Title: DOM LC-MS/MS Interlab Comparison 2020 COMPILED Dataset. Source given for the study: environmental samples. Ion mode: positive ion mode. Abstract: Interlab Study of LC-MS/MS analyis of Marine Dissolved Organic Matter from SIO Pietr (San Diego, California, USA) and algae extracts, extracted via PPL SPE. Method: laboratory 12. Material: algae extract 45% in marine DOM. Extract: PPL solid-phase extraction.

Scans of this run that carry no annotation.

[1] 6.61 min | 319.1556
mass/charge & Abund \\
70.0663 & 23 \\
81.0710 & 23 \\
93.0709 & 21 \\
105.0707 & 21 \\
107.0863 & 22 \\
109.0658 & 22 \\
119.0863 & 25 \\
133.1018 & 20 \\
143.0862 & 23 \\
145.1018 & 24 \\
157.1019 & 31 \\
159.1177 & 22 \\
171.1174 & 33 \\
173.0970 & 23 \\
185.0969 & 21 \\
185.1334 & 28 \\
199.1125 & 30 \\
213.1281 & 33 \\
227.1068 & 20 \\
227.1432 & 22 \\
231.1384 & 24 \\
241.1238 & 23 \\
245.1532 & 21 \\
255.1391 & 35 \\
259.1333 & 33 \\
273.1501 & 46 \\
301.1459 & 57 \\
319.1570 & 100 \\

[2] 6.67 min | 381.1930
mass/charge & Abund \\
59.0504 & 100 \\
81.0710 & 47 \\
83.0503 & 55 \\
93.0710 & 57 \\
95.0503 & 44 \\
95.0865 & 52 \\
105.0710 & 45 \\
107.0865 & 52 \\
109.0656 & 57 \\
109.1022 & 47 \\
119.0863 & 55 \\
123.0813 & 53 \\
133.1019 & 47 \\
135.0809 & 45 \\
157.1017 & 49 \\
161.0965 & 42 \\
171.1176 & 42 \\
173.0970 & 47 \\
201.0922 & 42 \\
215.1077 & 46 \\
257.1180 & 47 \\
303.1257 & 47 \\
317.1406 & 47 \\
335.1523 & 44 \\
345.1726 & 56 \\
363.1453 & 58 \\
363.1850 & 63 \\
381.1984 & 55 \\

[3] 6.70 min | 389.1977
mass/charge & Abund \\
69.0710 & 42 \\
81.0710 & 63 \\
83.0501 & 47 \\
93.0708 & 50 \\
95.0502 & 47 \\
95.0866 & 62 \\
97.0657 & 47 \\
105.0708 & 47 \\
107.0864 & 62 \\
109.0657 & 56 \\
119.0862 & 60 \\
121.1020 & 50 \\
123.0812 & 53 \\
128.1441 & 91 \\
135.0809 & 50 \\
145.1015 & 46 \\
161.0967 & 45 \\
166.0868 & 42 \\
194.0818 & 81 \\
208.0978 & 56 \\
283.1354 & 51 \\
325.1814 & 47 \\
329.1420 & 42 \\
343.1561 & 61 \\
343.1934 & 58 \\
371.1477 & 60 \\
371.1932 & 53 \\
389.2032 & 100 \\

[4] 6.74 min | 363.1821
mass/charge & Abund \\
81.0709 & 25 \\
83.0501 & 24 \\
93.0708 & 26 \\
95.0864 & 28 \\
107.0865 & 29 \\
119.0862 & 24 \\
121.1019 & 30 \\
135.0812 & 27 \\
157.1019 & 27 \\
171.1178 & 25 \\
185.1330 & 23 \\
215.1083 & 23 \\
229.1236 & 32 \\
257.1179 & 29 \\
257.1549 & 26 \\
271.1343 & 26 \\
271.1686 & 23 \\
285.1142 & 26 \\
285.1446 & 26 \\
299.1295 & 26 \\
299.1656 & 38 \\
303.1244 & 30 \\
317.1397 & 35 \\
317.1764 & 36 \\
327.1606 & 30 \\
345.1344 & 28 \\
345.1717 & 54 \\
363.1865 & 100 \\

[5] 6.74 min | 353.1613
mass/charge & Abund \\
81.0711 & 64 \\
83.0502 & 64 \\
93.0708 & 63 \\
95.0866 & 86 \\
97.0657 & 57 \\
99.0451 & 69 \\
105.0706 & 57 \\
107.0865 & 71 \\
109.0657 & 77 \\
111.0813 & 63 \\
119.0865 & 64 \\
121.1019 & 64 \\
123.0814 & 75 \\
133.1019 & 66 \\
135.0812 & 72 \\
145.1019 & 68 \\
161.0971 & 64 \\
163.0761 & 56 \\
173.0969 & 67 \\
187.1129 & 80 \\
215.1080 & 72 \\
229.1230 & 89 \\
247.1333 & 64 \\
275.1295 & 75 \\
289.1451 & 75 \\
317.1423 & 67 \\
335.1512 & 100 \\
353.1578 & 87 \\

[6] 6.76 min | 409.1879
mass/charge & Abund \\
81.0709 & 40 \\
83.0501 & 31 \\
91.0553 & 29 \\
93.0710 & 46 \\
95.0503 & 39 \\
95.0865 & 41 \\
104.1081 & 79 \\
107.0865 & 37 \\
109.0657 & 37 \\
119.0862 & 35 \\
123.0814 & 37 \\
145.1018 & 36 \\
157.1020 & 33 \\
159.1178 & 34 \\
161.0971 & 30 \\
171.1176 & 30 \\
173.0971 & 34 \\
177.0922 & 30 \\
184.0741 & 100 \\
199.1128 & 29 \\
215.1079 & 31 \\
229.1235 & 29 \\
243.1397 & 30 \\
285.1508 & 30 \\
331.1572 & 32 \\
345.1721 & 45 \\
373.1655 & 31 \\
391.1811 & 39 \\

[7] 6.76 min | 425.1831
mass/charge & Abund \\
59.0504 & 90 \\
81.0710 & 70 \\
83.0502 & 91 \\
93.0708 & 77 \\
95.0503 & 92 \\
95.0866 & 78 \\
97.0658 & 70 \\
105.0707 & 69 \\
107.0863 & 97 \\
109.0656 & 100 \\
119.0865 & 86 \\
121.0653 & 74 \\
121.1022 & 71 \\
123.0816 & 79 \\
135.0812 & 74 \\
145.1017 & 87 \\
151.0760 & 67 \\
159.1177 & 63 \\
163.0763 & 66 \\
171.1179 & 65 \\
173.0969 & 71 \\
213.0919 & 74 \\
241.1231 & 69 \\
283.1349 & 67 \\
329.1413 & 72 \\
347.1501 & 72 \\
389.1561 & 91 \\
407.1728 & 80 \\

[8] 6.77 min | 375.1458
mass/charge & Abund \\
81.0710 & 68 \\
83.0503 & 64 \\
95.0502 & 60 \\
95.0866 & 59 \\
97.0658 & 60 \\
105.0711 & 83 \\
107.0866 & 80 \\
109.0658 & 82 \\
119.0865 & 88 \\
123.0811 & 81 \\
135.0814 & 60 \\
145.1013 & 66 \\
147.0816 & 66 \\
149.0967 & 62 \\
157.1020 & 61 \\
171.1179 & 63 \\
197.1339 & 60 \\
211.1137 & 58 \\
215.1074 & 58 \\
241.1227 & 73 \\
255.1380 & 70 \\
269.1203 & 67 \\
269.1544 & 69 \\
287.1310 & 60 \\
311.1650 & 81 \\
329.1394 & 83 \\
329.1771 & 95 \\
357.1739 & 100 \\

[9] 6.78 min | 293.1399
mass/charge & Abund \\
81.0710 & 17 \\
93.0709 & 17 \\
95.0501 & 17 \\
95.0865 & 19 \\
101.0607 & 100 \\
105.0708 & 15 \\
107.0864 & 22 \\
109.0657 & 17 \\
119.0863 & 20 \\
121.1020 & 17 \\
123.0812 & 20 \\
133.1019 & 20 \\
145.1019 & 27 \\
149.0968 & 18 \\
151.1125 & 19 \\
159.1177 & 25 \\
161.0970 & 19 \\
173.0967 & 29 \\
187.1128 & 29 \\
201.1283 & 17 \\
205.1232 & 22 \\
215.1068 & 21 \\
219.1386 & 17 \\
229.1231 & 23 \\
233.1171 & 27 \\
247.1333 & 32 \\
275.1316 & 30 \\
293.1440 & 53 \\

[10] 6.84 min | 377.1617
mass/charge & Abund \\
81.0710 & 28 \\
83.0503 & 32 \\
93.0710 & 28 \\
95.0865 & 30 \\
97.0658 & 30 \\
99.0451 & 26 \\
105.0708 & 27 \\
107.0865 & 41 \\
109.0655 & 39 \\
119.0863 & 31 \\
121.1016 & 26 \\
135.0809 & 29 \\
145.1016 & 27 \\
157.1018 & 31 \\
189.0918 & 25 \\
215.1075 & 27 \\
229.1236 & 35 \\
239.1082 & 26 \\
243.1396 & 29 \\
271.1343 & 39 \\
285.1500 & 37 \\
299.1293 & 36 \\
313.1455 & 42 \\
317.1413 & 41 \\
331.1556 & 54 \\
359.1502 & 71 \\
359.1879 & 26 \\
377.1589 & 100 \\

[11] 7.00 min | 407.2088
mass/charge & Abund \\
69.0710 & 35 \\
83.0502 & 46 \\
84.0820 & 57 \\
93.0710 & 50 \\
95.0866 & 45 \\
97.0659 & 35 \\
107.0866 & 58 \\
109.0658 & 49 \\
109.1022 & 45 \\
114.0922 & 41 \\
119.0863 & 60 \\
121.1020 & 44 \\
123.0814 & 58 \\
133.1022 & 40 \\
135.0812 & 37 \\
143.1185 & 100 \\
163.1127 & 36 \\
173.0966 & 41 \\
183.1181 & 35 \\
241.1238 & 39 \\
255.1390 & 39 \\
283.1345 & 39 \\
301.1449 & 35 \\
329.1396 & 46 \\
343.1551 & 48 \\
361.1628 & 47 \\
389.1603 & 35 \\
389.2033 & 54 \\

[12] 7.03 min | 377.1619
mass/charge & Abund \\
81.0709 & 65 \\
83.0501 & 60 \\
93.0707 & 73 \\
95.0501 & 45 \\
95.0865 & 58 \\
99.0450 & 45 \\
105.0710 & 45 \\
107.0862 & 63 \\
109.0658 & 58 \\
123.0814 & 44 \\
133.1018 & 50 \\
135.0814 & 45 \\
145.1018 & 60 \\
159.1175 & 52 \\
171.1178 & 56 \\
225.1275 & 50 \\
243.1393 & 53 \\
253.1242 & 45 \\
267.1395 & 45 \\
271.1343 & 74 \\
299.1290 & 59 \\
313.1444 & 73 \\
313.1809 & 51 \\
317.1409 & 54 \\
331.1553 & 83 \\
341.1390 & 44 \\
359.1476 & 100 \\
359.1868 & 67 \\

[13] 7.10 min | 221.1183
mass/charge & Abund \\
81.0710 & 21 \\
91.0552 & 19 \\
93.0709 & 25 \\
95.0866 & 16 \\
105.0708 & 39 \\
107.0863 & 29 \\
109.0656 & 26 \\
119.0864 & 50 \\
121.1020 & 27 \\
123.0811 & 21 \\
133.0656 & 17 \\
133.1019 & 53 \\
135.0811 & 20 \\
137.0604 & 17 \\
147.0810 & 33 \\
147.1175 & 41 \\
161.0603 & 28 \\
161.0968 & 68 \\
161.1331 & 32 \\
163.0397 & 21 \\
163.0760 & 17 \\
175.0761 & 26 \\
175.1125 & 59 \\
179.1073 & 30 \\
203.0706 & 18 \\
203.1070 & 44 \\
203.1437 & 20 \\
221.1158 & 100 \\

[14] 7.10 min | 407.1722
mass/charge & Abund \\
81.0709 & 83 \\
83.0502 & 75 \\
93.0712 & 73 \\
95.0502 & 62 \\
95.0865 & 72 \\
105.0707 & 60 \\
107.0868 & 79 \\
109.0656 & 71 \\
109.1021 & 56 \\
119.0864 & 73 \\
121.1020 & 56 \\
123.0813 & 86 \\
125.0605 & 52 \\
133.1020 & 63 \\
135.0816 & 58 \\
143.1188 & 57 \\
145.1020 & 55 \\
161.0968 & 56 \\
229.1227 & 55 \\
241.1236 & 64 \\
269.1191 & 55 \\
283.1336 & 62 \\
329.1401 & 73 \\
343.1555 & 57 \\
361.1667 & 54 \\
371.1463 & 53 \\
389.1567 & 100 \\
389.2080 & 55 \\

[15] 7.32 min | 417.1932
mass/charge & Abund \\
81.0710 & 51 \\
93.0708 & 66 \\
95.0500 & 48 \\
95.0865 & 57 \\
97.0659 & 47 \\
99.0451 & 34 \\
105.0710 & 41 \\
107.0866 & 52 \\
109.0658 & 56 \\
109.1020 & 42 \\
111.0452 & 35 \\
119.0864 & 55 \\
121.0654 & 37 \\
121.1021 & 52 \\
123.0811 & 44 \\
133.1019 & 52 \\
135.0811 & 46 \\
145.1016 & 36 \\
149.0970 & 40 \\
151.0761 & 34 \\
161.0971 & 36 \\
171.1173 & 40 \\
311.1664 & 42 \\
353.1759 & 43 \\
357.1711 & 37 \\
371.1874 & 51 \\
399.1843 & 52 \\
417.1968 & 100 \\

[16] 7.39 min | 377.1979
mass/charge & Abund \\
69.0711 & 59 \\
81.0709 & 81 \\
83.0502 & 61 \\
93.0709 & 70 \\
95.0501 & 57 \\
95.0866 & 69 \\
99.0450 & 56 \\
107.0863 & 75 \\
109.0658 & 56 \\
119.0861 & 61 \\
121.1021 & 78 \\
123.0813 & 74 \\
133.1016 & 56 \\
147.0814 & 56 \\
157.1017 & 64 \\
159.1173 & 57 \\
173.0968 & 63 \\
215.1083 & 55 \\
225.1283 & 54 \\
253.1234 & 59 \\
257.1164 & 58 \\
271.1340 & 69 \\
313.1447 & 67 \\
313.1816 & 63 \\
317.1409 & 57 \\
331.1555 & 95 \\
359.1496 & 100 \\
359.1861 & 85 \\

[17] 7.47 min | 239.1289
mass/charge & Abund \\
85.0295 & 97 \\
93.0709 & 39 \\
95.0865 & 74 \\
97.0658 & 42 \\
105.0708 & 35 \\
107.0500 & 100 \\
107.0865 & 60 \\
109.0657 & 86 \\
109.1021 & 52 \\
111.0450 & 45 \\
119.0863 & 47 \\
121.0656 & 37 \\
123.0813 & 52 \\
125.0969 & 98 \\
133.1019 & 48 \\
135.1174 & 36 \\
137.0968 & 83 \\
139.0759 & 47 \\
161.0968 & 56 \\
163.0760 & 41 \\
165.0918 & 88 \\
167.0712 & 77 \\
175.1126 & 38 \\
179.1074 & 100 \\
181.0869 & 37 \\
193.1234 & 49 \\
221.1176 & 85 \\
239.1260 & 98 \\

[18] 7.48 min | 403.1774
mass/charge & Abund \\
81.0709 & 44 \\
83.0501 & 34 \\
93.0709 & 35 \\
95.0502 & 30 \\
95.0865 & 49 \\
97.0658 & 29 \\
99.0450 & 30 \\
105.0710 & 29 \\
107.0864 & 45 \\
109.0656 & 47 \\
109.1021 & 41 \\
119.0863 & 46 \\
121.1021 & 44 \\
123.0811 & 47 \\
125.0603 & 32 \\
133.1022 & 32 \\
135.0811 & 36 \\
137.0463 & 44 \\
145.1020 & 26 \\
163.0760 & 27 \\
171.1179 & 27 \\
175.0762 & 28 \\
270.2442 & 57 \\
279.1393 & 28 \\
357.1703 & 27 \\
385.1605 & 32 \\
385.2025 & 30 \\
403.1743 & 100 \\

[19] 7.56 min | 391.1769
mass/charge & Abund \\
69.0711 & 27 \\
81.0708 & 29 \\
93.0708 & 34 \\
95.0501 & 32 \\
95.0865 & 33 \\
105.0708 & 35 \\
107.0866 & 39 \\
109.0656 & 40 \\
109.1022 & 26 \\
121.1018 & 30 \\
123.0814 & 37 \\
133.1019 & 28 \\
135.0811 & 29 \\
145.1018 & 33 \\
149.0241 & 65 \\
159.1175 & 27 \\
161.0967 & 28 \\
171.1170 & 26 \\
173.0971 & 27 \\
211.1132 & 28 \\
285.1500 & 35 \\
313.1446 & 34 \\
327.1604 & 27 \\
331.1563 & 34 \\
345.1719 & 32 \\
373.1631 & 50 \\
373.2028 & 26 \\
391.1730 & 100 \\

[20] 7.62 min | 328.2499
mass/charge & Abund \\
55.0553 & 7 \\
67.0554 & 11 \\
69.0710 & 14 \\
79.0553 & 7 \\
81.0710 & 22 \\
83.0867 & 8 \\
84.0819 & 7 \\
93.0708 & 10 \\
95.0866 & 31 \\
98.0611 & 8 \\
98.0974 & 15 \\
99.0813 & 11 \\
101.0607 & 6 \\
107.0865 & 7 \\
109.1021 & 8 \\
119.0862 & 7 \\
121.1020 & 8 \\
123.0813 & 27 \\
135.1174 & 8 \\
140.1076 & 45 \\
141.0916 & 26 \\
158.1183 & 100 \\
159.1210 & 7 \\
176.1290 & 44 \\
215.1671 & 7 \\
283.1705 & 8 \\
311.2246 & 8 \\
328.2544 & 71 \\

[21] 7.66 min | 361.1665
mass/charge & Abund \\
81.0710 & 31 \\
83.0501 & 21 \\
93.0709 & 28 \\
95.0865 & 45 \\
105.0708 & 22 \\
107.0865 & 32 \\
109.0658 & 25 \\
109.1018 & 19 \\
119.0863 & 30 \\
120.0585 & 20 \\
121.1017 & 24 \\
123.0812 & 27 \\
133.1019 & 24 \\
140.1077 & 23 \\
145.1015 & 22 \\
157.1022 & 23 \\
158.1183 & 35 \\
159.1175 & 22 \\
255.1387 & 28 \\
269.1562 & 23 \\
283.1352 & 23 \\
297.1509 & 26 \\
301.1518 & 38 \\
315.1616 & 42 \\
329.1494 & 24 \\
343.1566 & 45 \\
343.1937 & 20 \\
361.1695 & 100 \\

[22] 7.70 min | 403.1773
mass/charge & Abund \\
69.0712 & 35 \\
81.0709 & 59 \\
93.0709 & 50 \\
95.0500 & 35 \\
95.0865 & 50 \\
97.0656 & 34 \\
99.0452 & 37 \\
105.0710 & 39 \\
107.0864 & 39 \\
109.0658 & 54 \\
109.1020 & 41 \\
119.0862 & 53 \\
121.1022 & 40 \\
123.0812 & 50 \\
133.1019 & 41 \\
136.0624 & 48 \\
137.0464 & 40 \\
149.0968 & 34 \\
157.1018 & 36 \\
173.0956 & 35 \\
214.1598 & 54 \\
215.1073 & 54 \\
226.2177 & 67 \\
297.1501 & 46 \\
339.1609 & 33 \\
357.1699 & 34 \\
385.2084 & 41 \\
403.1728 & 100 \\

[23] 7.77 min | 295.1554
mass/charge & Abund \\
69.0710 & 50 \\
81.0710 & 76 \\
83.0502 & 57 \\
93.0709 & 69 \\
95.0865 & 99 \\
97.0658 & 49 \\
105.0707 & 51 \\
107.0865 & 76 \\
109.0656 & 62 \\
109.1021 & 67 \\
119.0863 & 73 \\
121.1019 & 81 \\
123.0813 & 89 \\
126.0226 & 70 \\
133.1019 & 85 \\
135.0812 & 53 \\
137.0966 & 50 \\
147.1176 & 50 \\
149.0968 & 54 \\
175.1124 & 51 \\
189.0916 & 56 \\
189.1281 & 70 \\
203.1072 & 69 \\
217.1226 & 81 \\
235.1324 & 72 \\
263.1288 & 54 \\
277.1454 & 69 \\
295.1559 & 100 \\

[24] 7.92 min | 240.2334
mass/charge & Abund \\
57.0711 & 12 \\
67.0554 & 11 \\
69.0710 & 15 \\
81.0710 & 20 \\
83.0867 & 11 \\
93.0709 & 15 \\
95.0865 & 26 \\
97.0659 & 12 \\
107.0864 & 15 \\
109.1022 & 18 \\
111.0450 & 20 \\
111.0813 & 13 \\
113.0606 & 22 \\
121.1020 & 20 \\
123.0813 & 17 \\
127.0762 & 12 \\
135.1174 & 13 \\
137.0966 & 10 \\
139.0760 & 11 \\
163.1125 & 17 \\
181.0868 & 12 \\
181.1231 & 16 \\
194.1548 & 21 \\
194.1913 & 13 \\
205.1234 & 12 \\
209.1182 & 13 \\
223.1333 & 15 \\
240.2335 & 100 \\

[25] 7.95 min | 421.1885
mass/charge & Abund \\
81.0711 & 45 \\
83.0503 & 39 \\
93.0709 & 63 \\
95.0500 & 39 \\
95.0865 & 73 \\
97.0661 & 39 \\
99.0451 & 37 \\
105.0709 & 49 \\
107.0862 & 54 \\
109.0657 & 59 \\
109.1020 & 47 \\
111.0450 & 36 \\
111.0816 & 37 \\
119.0865 & 64 \\
121.1019 & 56 \\
123.0813 & 56 \\
133.1019 & 34 \\
135.0815 & 38 \\
139.0761 & 33 \\
145.1021 & 33 \\
147.1180 & 35 \\
149.0971 & 36 \\
171.1178 & 33 \\
173.0970 & 35 \\
288.2914 & 100 \\
289.2942 & 44 \\
403.1731 & 36 \\
421.1841 & 75 \\

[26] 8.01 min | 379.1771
mass/charge & Abund \\
69.0711 & 32 \\
81.0709 & 44 \\
93.0709 & 35 \\
95.0503 & 35 \\
95.0865 & 47 \\
99.0452 & 38 \\
107.0864 & 47 \\
109.0655 & 44 \\
109.1020 & 41 \\
119.0865 & 40 \\
121.1018 & 38 \\
123.0813 & 39 \\
125.0965 & 32 \\
133.1018 & 44 \\
135.0810 & 32 \\
145.1015 & 33 \\
157.1019 & 40 \\
159.1176 & 38 \\
161.0970 & 35 \\
171.1172 & 39 \\
173.0966 & 33 \\
189.0918 & 34 \\
229.1446 & 100 \\
301.1451 & 50 \\
315.1603 & 39 \\
333.1714 & 39 \\
361.1663 & 61 \\
379.1734 & 80 \\

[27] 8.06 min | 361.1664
mass/charge & Abund \\
59.0504 & 41 \\
69.0712 & 37 \\
70.0663 & 32 \\
81.0710 & 42 \\
93.0710 & 44 \\
95.0501 & 32 \\
95.0866 & 48 \\
97.0657 & 33 \\
99.0814 & 30 \\
105.0705 & 34 \\
107.0865 & 46 \\
109.0656 & 44 \\
109.1021 & 36 \\
111.0450 & 31 \\
119.0864 & 41 \\
121.1019 & 45 \\
123.0814 & 36 \\
133.1018 & 34 \\
157.1021 & 30 \\
255.1391 & 51 \\
269.1552 & 36 \\
297.1501 & 43 \\
301.1459 & 33 \\
315.1603 & 43 \\
315.1968 & 31 \\
343.1560 & 63 \\
343.1927 & 35 \\
361.1654 & 100 \\

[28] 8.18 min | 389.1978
mass/charge & Abund \\
67.0554 & 35 \\
69.0709 & 34 \\
81.0710 & 63 \\
83.0501 & 36 \\
91.0550 & 30 \\
93.0710 & 58 \\
95.0865 & 57 \\
97.0658 & 35 \\
105.0707 & 43 \\
107.0865 & 62 \\
109.0658 & 54 \\
109.1023 & 52 \\
111.0450 & 32 \\
119.0866 & 41 \\
121.0657 & 33 \\
121.1017 & 48 \\
123.0808 & 34 \\
133.1021 & 42 \\
135.0809 & 33 \\
145.1014 & 37 \\
149.0971 & 31 \\
157.1018 & 40 \\
173.0970 & 30 \\
283.1707 & 34 \\
325.1811 & 34 \\
343.1924 & 40 \\
371.1864 & 65 \\
389.2036 & 100 \\

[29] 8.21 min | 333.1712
mass/charge & Abund \\
81.0709 & 21 \\
88.0768 & 27 \\
91.0552 & 22 \\
93.0709 & 25 \\
95.0865 & 23 \\
105.0709 & 21 \\
107.0864 & 29 \\
109.0657 & 23 \\
109.1021 & 21 \\
119.0864 & 24 \\
121.1020 & 23 \\
123.0812 & 22 \\
133.1019 & 21 \\
135.0812 & 21 \\
145.1020 & 23 \\
157.1021 & 20 \\
159.1178 & 21 \\
161.0970 & 20 \\
171.1177 & 26 \\
185.1330 & 21 \\
227.1440 & 22 \\
255.1396 & 24 \\
269.1550 & 31 \\
273.1500 & 25 \\
287.1655 & 46 \\
315.1606 & 51 \\
315.1975 & 20 \\
333.1712 & 100 \\

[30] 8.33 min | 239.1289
mass/charge & Abund \\
57.0347 & 29 \\
67.0554 & 28 \\
81.0710 & 38 \\
93.0709 & 33 \\
95.0501 & 34 \\
95.0865 & 46 \\
97.0658 & 32 \\
105.0708 & 34 \\
107.0864 & 38 \\
109.0657 & 60 \\
109.1021 & 59 \\
111.0450 & 40 \\
119.0863 & 47 \\
121.1019 & 42 \\
123.0813 & 100 \\
125.0604 & 35 \\
133.1020 & 54 \\
137.0968 & 45 \\
161.0969 & 52 \\
165.0919 & 34 \\
175.1127 & 53 \\
179.1075 & 82 \\
193.1232 & 53 \\
197.1175 & 41 \\
203.1076 & 53 \\
221.1182 & 81 \\
221.1540 & 60 \\
239.1261 & 63 \\

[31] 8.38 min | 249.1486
mass/charge & Abund \\
81.0710 & 5 \\
93.0710 & 6 \\
95.0866 & 7 \\
105.0708 & 6 \\
107.0866 & 8 \\
119.0864 & 10 \\
121.1021 & 7 \\
123.0813 & 7 \\
133.1021 & 9 \\
135.0812 & 6 \\
143.0862 & 5 \\
145.1019 & 6 \\
147.0812 & 7 \\
147.1176 & 6 \\
161.0968 & 8 \\
161.1336 & 5 \\
171.1175 & 5 \\
175.0767 & 5 \\
175.1125 & 9 \\
189.0921 & 11 \\
189.1282 & 14 \\
203.1073 & 7 \\
203.1441 & 8 \\
217.1231 & 5 \\
222.1865 & 10 \\
231.1022 & 7 \\
231.1387 & 12 \\
249.1478 & 100 \\

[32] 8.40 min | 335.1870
mass/charge & Abund \\
69.0711 & 32 \\
70.0663 & 78 \\
81.0710 & 39 \\
83.0502 & 31 \\
93.0708 & 40 \\
95.0866 & 50 \\
107.0865 & 48 \\
109.0658 & 42 \\
109.1022 & 39 \\
119.0866 & 35 \\
121.1021 & 37 \\
123.0813 & 43 \\
133.1019 & 34 \\
159.1181 & 32 \\
161.0969 & 35 \\
173.0971 & 41 \\
187.1127 & 35 \\
201.1284 & 31 \\
215.1083 & 37 \\
229.1234 & 39 \\
257.1554 & 37 \\
271.1703 & 37 \\
289.1452 & 32 \\
289.1814 & 39 \\
303.1611 & 33 \\
317.1400 & 37 \\
317.1766 & 64 \\
335.1875 & 100 \\

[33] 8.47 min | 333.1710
mass/charge & Abund \\
70.0663 & 28 \\
81.0710 & 29 \\
83.0503 & 22 \\
88.0768 & 24 \\
95.0866 & 33 \\
105.0706 & 23 \\
107.0865 & 31 \\
109.0658 & 28 \\
109.1020 & 26 \\
119.0864 & 26 \\
121.1019 & 26 \\
123.0811 & 24 \\
133.1018 & 29 \\
135.0809 & 24 \\
145.1020 & 30 \\
157.1023 & 23 \\
159.1176 & 25 \\
171.1178 & 22 \\
187.1129 & 21 \\
213.1285 & 24 \\
227.1438 & 24 \\
255.1397 & 25 \\
269.1551 & 34 \\
273.1499 & 30 \\
287.1658 & 42 \\
315.1607 & 58 \\
315.1974 & 29 \\
333.1711 & 100 \\

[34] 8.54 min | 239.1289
mass/charge & Abund \\
67.0554 & 35 \\
81.0710 & 60 \\
83.0502 & 34 \\
93.0709 & 43 \\
95.0865 & 61 \\
97.0658 & 41 \\
105.0707 & 40 \\
107.0863 & 42 \\
109.0657 & 57 \\
109.1020 & 42 \\
111.0449 & 77 \\
119.0864 & 50 \\
121.1020 & 98 \\
123.0813 & 90 \\
133.1018 & 67 \\
137.0603 & 49 \\
137.0968 & 51 \\
161.0969 & 63 \\
175.1125 & 75 \\
179.1075 & 100 \\
188.1078 & 34 \\
193.1230 & 76 \\
203.1075 & 54 \\
206.1187 & 35 \\
207.1025 & 45 \\
221.1178 & 71 \\
221.1536 & 49 \\
239.1259 & 78 \\

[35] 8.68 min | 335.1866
mass/charge & Abund \\
70.0662 & 39 \\
81.0710 & 40 \\
83.0502 & 28 \\
93.0708 & 42 \\
95.0502 & 28 \\
95.0865 & 56 \\
97.0657 & 31 \\
105.0707 & 33 \\
107.0864 & 40 \\
109.0655 & 44 \\
109.1022 & 45 \\
119.0863 & 41 \\
121.1019 & 40 \\
123.0814 & 46 \\
133.1016 & 40 \\
135.0811 & 30 \\
145.1020 & 32 \\
159.1174 & 30 \\
187.1127 & 33 \\
215.1080 & 28 \\
229.1230 & 34 \\
257.1549 & 34 \\
275.1285 & 28 \\
275.1657 & 29 \\
289.1813 & 35 \\
317.1399 & 33 \\
317.1761 & 65 \\
335.1870 & 100 \\

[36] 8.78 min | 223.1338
mass/charge & Abund \\
67.0554 & 23 \\
79.0553 & 20 \\
81.0710 & 38 \\
85.0295 & 17 \\
93.0709 & 46 \\
95.0865 & 45 \\
107.0865 & 41 \\
109.1021 & 19 \\
111.0449 & 20 \\
121.0656 & 25 \\
121.1020 & 27 \\
123.0812 & 27 \\
131.0862 & 18 \\
135.0810 & 21 \\
135.1175 & 21 \\
139.1122 & 19 \\
145.1018 & 21 \\
149.0968 & 28 \\
149.1333 & 21 \\
153.0551 & 18 \\
159.1176 & 17 \\
163.1124 & 44 \\
165.0554 & 35 \\
165.0917 & 66 \\
173.1333 & 26 \\
177.1282 & 29 \\
205.1232 & 36 \\
223.1324 & 100 \\

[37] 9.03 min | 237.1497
mass/charge & Abund \\
55.0554 & 34 \\
57.0711 & 26 \\
67.0554 & 48 \\
69.0710 & 63 \\
79.0553 & 30 \\
81.0710 & 79 \\
83.0866 & 79 \\
93.0709 & 47 \\
95.0865 & 74 \\
97.0658 & 39 \\
97.1022 & 48 \\
107.0864 & 52 \\
109.1021 & 43 \\
111.0813 & 26 \\
121.1020 & 100 \\
123.0813 & 22 \\
123.1176 & 32 \\
135.1175 & 73 \\
137.0968 & 29 \\
137.1331 & 21 \\
149.1331 & 34 \\
177.0918 & 26 \\
179.1074 & 41 \\
191.1440 & 23 \\
218.1911 & 44 \\
219.1388 & 27 \\
219.2107 & 61 \\
237.1481 & 56 \\

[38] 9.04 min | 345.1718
mass/charge & Abund \\
67.0554 & 25 \\
69.0346 & 29 \\
69.0710 & 31 \\
81.0709 & 42 \\
91.0552 & 25 \\
93.0709 & 37 \\
95.0865 & 51 \\
97.0658 & 24 \\
107.0864 & 34 \\
109.0658 & 27 \\
109.1022 & 39 \\
111.0450 & 23 \\
119.0863 & 34 \\
121.1020 & 32 \\
123.0812 & 32 \\
133.1019 & 24 \\
135.0809 & 26 \\
157.1021 & 27 \\
171.1178 & 26 \\
176.0746 & 52 \\
185.0968 & 46 \\
194.0853 & 51 \\
239.1444 & 23 \\
285.1501 & 34 \\
298.2037 & 24 \\
299.1657 & 36 \\
327.1608 & 42 \\
345.1705 & 100 \\

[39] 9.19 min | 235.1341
mass/charge & Abund \\
67.0554 & 23 \\
81.0709 & 33 \\
93.0708 & 27 \\
95.0865 & 38 \\
105.0708 & 26 \\
107.0865 & 34 \\
109.1022 & 27 \\
119.0863 & 45 \\
121.1019 & 30 \\
123.0448 & 23 \\
123.0812 & 32 \\
133.1018 & 46 \\
147.0810 & 24 \\
147.1174 & 33 \\
149.0604 & 23 \\
151.0760 & 24 \\
161.0969 & 24 \\
161.1334 & 26 \\
175.0764 & 21 \\
175.1124 & 46 \\
175.1486 & 23 \\
189.1282 & 35 \\
189.1646 & 32 \\
193.1230 & 21 \\
217.1232 & 38 \\
217.1594 & 21 \\
218.1911 & 45 \\
235.1324 & 100 \\

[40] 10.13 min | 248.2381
mass/charge & Abund \\
81.0709 & 4 \\
93.0709 & 4 \\
95.0865 & 4 \\
105.0709 & 3 \\
107.0865 & 4 \\
109.0658 & 3 \\
109.1021 & 4 \\
119.0864 & 5 \\
121.0655 & 3 \\
121.1020 & 5 \\
123.0812 & 3 \\
133.1019 & 5 \\
135.1172 & 3 \\
137.0966 & 3 \\
145.1019 & 3 \\
147.1176 & 4 \\
161.0966 & 3 \\
161.1331 & 4 \\
171.1178 & 3 \\
175.1125 & 3 \\
189.0918 & 3 \\
189.1283 & 6 \\
189.1645 & 3 \\
191.1074 & 2 \\
203.1440 & 3 \\
207.1384 & 3 \\
231.1392 & 3 \\
248.2383 & 100 \\

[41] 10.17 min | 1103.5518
mass/charge & Abund \\
164.9852 & 11 \\
198.9696 & 21 \\
206.9956 & 5 \\
218.9962 & 6 \\
230.9961 & 11 \\
233.0118 & 11 \\
262.9318 & 20 \\
270.9586 & 9 \\
273.0061 & 6 \\
280.9425 & 12 \\
298.9529 & 22 \\
312.9683 & 9 \\
313.2749 & 64 \\
314.2783 & 7 \\
329.1789 & 15 \\
336.9687 & 17 \\
347.1897 & 13 \\
354.9792 & 11 \\
372.9902 & 60 \\
385.2050 & 15 \\
414.0172 & 5 \\
547.2578 & 5 \\
593.2094 & 5 \\
610.2273 & 5 \\
611.2208 & 100 \\
612.2238 & 16 \\
652.2448 & 7 \\
1103.5634 & 6 \\

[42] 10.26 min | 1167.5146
mass/charge & Abund \\
164.9853 & 8 \\
198.9697 & 15 \\
206.9958 & 5 \\
230.9961 & 7 \\
233.0117 & 8 \\
262.9320 & 15 \\
270.9583 & 9 \\
273.0067 & 5 \\
280.9426 & 9 \\
298.9533 & 18 \\
312.9689 & 8 \\
313.2751 & 58 \\
314.2788 & 7 \\
329.1793 & 9 \\
336.9690 & 15 \\
347.1893 & 7 \\
354.9799 & 9 \\
372.9903 & 58 \\
385.2051 & 10 \\
414.0169 & 4 \\
593.2099 & 7 \\
610.2221 & 7 \\
611.2214 & 100 \\
612.2236 & 14 \\
652.2476 & 9 \\

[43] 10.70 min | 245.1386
mass/charge & Abund \\
55.0552 & 30 \\
57.0345 & 23 \\
67.0551 & 15 \\
69.0344 & 7 \\
69.0707 & 8 \\
79.0550 & 10 \\
81.0706 & 12 \\
83.0863 & 36 \\
93.0705 & 8 \\
95.0861 & 4 \\
97.1018 & 93 \\
107.0860 & 28 \\
109.1017 & 6 \\
111.0808 & 5 \\
125.0963 & 100 \\
126.0998 & 6 \\
135.0805 & 11 \\
143.1066 & 7 \\
153.0912 & 7 \\
157.1011 & 4 \\
171.1013 & 13 \\
185.1324 & 4 \\
189.1122 & 75 \\
190.1152 & 5 \\
245.1368 & 65 \\

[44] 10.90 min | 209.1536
mass/charge & Abund \\
69.0707 & 14 \\
71.0499 & 7 \\
81.0706 & 13 \\
83.0862 & 8 \\
93.0704 & 13 \\
95.0860 & 17 \\
97.0653 & 6 \\
99.0445 & 8 \\
107.0859 & 18 \\
109.0652 & 8 \\
109.1016 & 14 \\
113.0601 & 8 \\
121.1014 & 15 \\
123.0806 & 7 \\
123.1170 & 10 \\
133.1012 & 9 \\
135.0804 & 11 \\
135.1168 & 17 \\
149.0962 & 13 \\
149.1325 & 14 \\
151.1116 & 9 \\
153.0910 & 6 \\
163.1117 & 7 \\
163.1481 & 8 \\
167.1066 & 21 \\
173.1324 & 8 \\
191.1428 & 13 \\
209.1533 & 100 \\

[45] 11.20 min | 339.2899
mass/charge & Abund \\
55.0552 & 50 \\
57.0345 & 20 \\
57.0709 & 63 \\
67.0552 & 43 \\
69.0708 & 100 \\
71.0865 & 35 \\
81.0707 & 74 \\
83.0864 & 90 \\
93.0706 & 38 \\
95.0862 & 98 \\
97.0655 & 29 \\
97.1018 & 75 \\
107.0860 & 40 \\
109.1017 & 68 \\
111.0809 & 27 \\
111.1173 & 33 \\
121.1016 & 49 \\
123.0808 & 26 \\
123.1172 & 40 \\
125.0963 & 25 \\
133.1013 & 22 \\
135.1171 & 41 \\
137.0961 & 22 \\
149.1327 & 28 \\
163.1483 & 19 \\
263.2366 & 21 \\
280.2633 & 49 \\
297.2903 & 72 \\

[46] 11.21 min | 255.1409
mass/charge & Abund \\
91.0332 & 5 \\
198.0811 & 100 \\
199.0843 & 19 \\
200.0766 & 8 \\

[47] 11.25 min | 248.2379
mass/charge & Abund \\
69.0708 & 5 \\
81.0708 & 5 \\
93.0707 & 4 \\
95.0863 & 7 \\
105.0705 & 4 \\
107.0861 & 7 \\
109.1018 & 7 \\
119.0861 & 6 \\
121.1017 & 7 \\
123.0809 & 4 \\
123.1174 & 4 \\
133.1014 & 7 \\
135.1172 & 4 \\
137.0964 & 3 \\
147.1171 & 6 \\
161.1328 & 4 \\
163.1486 & 4 \\
171.1169 & 3 \\
173.1328 & 4 \\
175.1484 & 3 \\
189.1279 & 5 \\
189.1641 & 5 \\
203.1799 & 5 \\
213.1640 & 8 \\
222.1857 & 5 \\
231.1387 & 6 \\
231.1744 & 7 \\
248.2380 & 100 \\

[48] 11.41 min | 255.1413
mass/charge & Abund \\
91.0331 & 5 \\
198.0812 & 100 \\
199.0843 & 20 \\
200.0766 & 7 \\

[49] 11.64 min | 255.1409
mass/charge & Abund \\
91.0331 & 5 \\
198.0809 & 100 \\
199.0841 & 20 \\
200.0764 & 7 \\

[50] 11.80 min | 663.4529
mass/charge & Abund \\
57.0700 & 12 \\
327.0770 & 18 \\
383.1399 & 38 \\
384.1438 & 4 \\
439.2023 & 62 \\
440.2057 & 10 \\
495.2650 & 100 \\
496.2685 & 18 \\
551.3276 & 51 \\
552.3298 & 11 \\
607.3896 & 36 \\
608.3943 & 9 \\
663.4546 & 15 \\

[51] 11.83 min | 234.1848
mass/charge & Abund \\
57.0707 & 7 \\
69.0705 & 3 \\
81.0705 & 5 \\
83.0860 & 3 \\
93.0703 & 3 \\
95.0859 & 6 \\
107.0857 & 6 \\
109.1014 & 5 \\
113.0598 & 3 \\
119.0856 & 5 \\
121.1011 & 6 \\
123.0805 & 6 \\
123.1168 & 3 \\
133.1010 & 6 \\
135.1166 & 4 \\
137.0960 & 4 \\
147.1166 & 4 \\
149.0958 & 3 \\
175.1115 & 5 \\
175.1479 & 3 \\
177.0907 & 3 \\
177.1269 & 3 \\
178.1220 & 4 \\
179.1063 & 6 \\
189.1637 & 3 \\
193.1219 & 3 \\
217.1588 & 3 \\
234.1844 & 100 \\
